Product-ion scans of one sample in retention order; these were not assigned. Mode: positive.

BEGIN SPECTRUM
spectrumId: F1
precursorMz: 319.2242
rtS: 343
mz	I
95.086	6
123.114	6
133.103	6
141.083	5
151.112	8
153.064	7
180.086	8
189.040	6
205.087	9
223.112	7
243.206	7
273.223	8
277.090	7
299.194	6
301.218	7
303.251	11
317.207	13
319.225	100
END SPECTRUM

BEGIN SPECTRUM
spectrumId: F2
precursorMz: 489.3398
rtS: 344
mz	I
133.085	2
143.102	2
258.999	3
259.994	2
277.009	3
365.148	3
383.152	3
401.170	9
419.178	12
420.170	3
424.179	4
437.186	4
442.193	3
486.289	2
487.269	2
487.303	3
487.341	4
489.341	100
END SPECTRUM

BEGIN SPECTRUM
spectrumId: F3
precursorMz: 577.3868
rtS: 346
mz	I
89.061	6
125.094	5
133.084	7
150.100	4
203.051	4
265.186	4
319.237	4
349.183	4
407.234	4
439.246	5
478.313	5
573.842	6
574.411	4
574.887	6
575.324	8
575.361	16
575.393	14
577.394	100
END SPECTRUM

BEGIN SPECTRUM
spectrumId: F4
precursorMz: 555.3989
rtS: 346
mz	I
89.057	33
107.088	42
127.112	36
133.085	100
177.111	74
177.164	55
189.115	40
291.198	33
293.219	51
393.226	33
401.227	38
429.373	36
438.351	32
473.346	80
521.440	38
537.349	47
553.295	93
553.367	66
END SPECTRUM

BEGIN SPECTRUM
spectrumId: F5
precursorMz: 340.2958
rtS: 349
mz	I
113.069	27
113.091	10
129.064	9
130.099	54
131.086	9
139.107	8
163.109	8
185.025	15
225.169	10
282.277	100
305.248	8
308.160	10
312.095	8
323.178	8
326.310	20
338.266	16
338.349	8
340.299	88
END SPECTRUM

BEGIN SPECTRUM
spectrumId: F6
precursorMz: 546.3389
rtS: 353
mz	I
89.058	13
97.102	6
133.085	17
177.112	6
221.137	5
232.130	5
263.238	5
307.262	37
308.263	8
309.269	6
357.230	7
429.255	5
526.345	5
526.845	8
543.324	18
543.823	12
544.334	10
546.338	100
END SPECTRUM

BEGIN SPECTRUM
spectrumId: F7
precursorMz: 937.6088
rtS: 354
mz	I
307.265	2
309.293	1
317.203	1
325.324	3
385.179	1
599.115	1
679.371	1
771.508	1
823.510	2
848.835	1
910.505	1
933.652	7
934.052	1
934.501	1
934.662	3
935.529	1
935.600	1
937.607	100
END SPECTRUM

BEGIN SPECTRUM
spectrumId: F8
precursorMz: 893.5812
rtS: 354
mz	I
135.084	1
307.268	2
308.265	2
325.278	1
325.320	3
340.294	1
549.284	1
555.273	1
595.341	2
779.473	3
780.487	1
780.515	1
889.626	2
890.529	1
890.632	2
891.468	1
891.537	1
893.582	100
END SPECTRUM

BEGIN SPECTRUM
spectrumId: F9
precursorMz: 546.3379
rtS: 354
mz	I
89.058	15
133.085	9
144.078	4
153.088	5
177.112	6
189.110	5
221.137	5
276.154	4
307.263	27
308.264	10
357.227	5
397.224	4
526.850	4
543.333	7
543.825	8
544.329	5
544.350	6
546.338	100
END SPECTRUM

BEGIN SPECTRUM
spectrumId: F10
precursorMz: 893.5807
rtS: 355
mz	I
133.084	1
307.259	2
308.265	1
325.324	2
385.190	1
595.338	1
711.441	1
779.479	2
889.549	1
889.638	4
890.560	1
890.635	2
891.525	1
891.577	1
893.580	100
END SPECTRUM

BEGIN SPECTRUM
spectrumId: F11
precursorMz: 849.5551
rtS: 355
mz	I
133.079	1
175.100	1
177.109	1
307.266	3
325.321	4
326.328	1
334.288	1
475.263	1
507.365	1
551.312	1
552.318	1
735.451	3
736.445	1
845.591	1
845.623	1
846.609	1
847.524	1
849.554	100
END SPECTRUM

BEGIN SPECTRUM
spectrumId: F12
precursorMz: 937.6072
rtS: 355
mz	I
133.085	1
307.261	1
308.269	2
309.273	1
317.209	1
325.323	2
326.330	1
334.283	1
352.289	1
599.126	1
639.355	1
711.392	1
823.507	1
899.081	1
933.653	4
934.653	2
935.523	1
937.607	100
END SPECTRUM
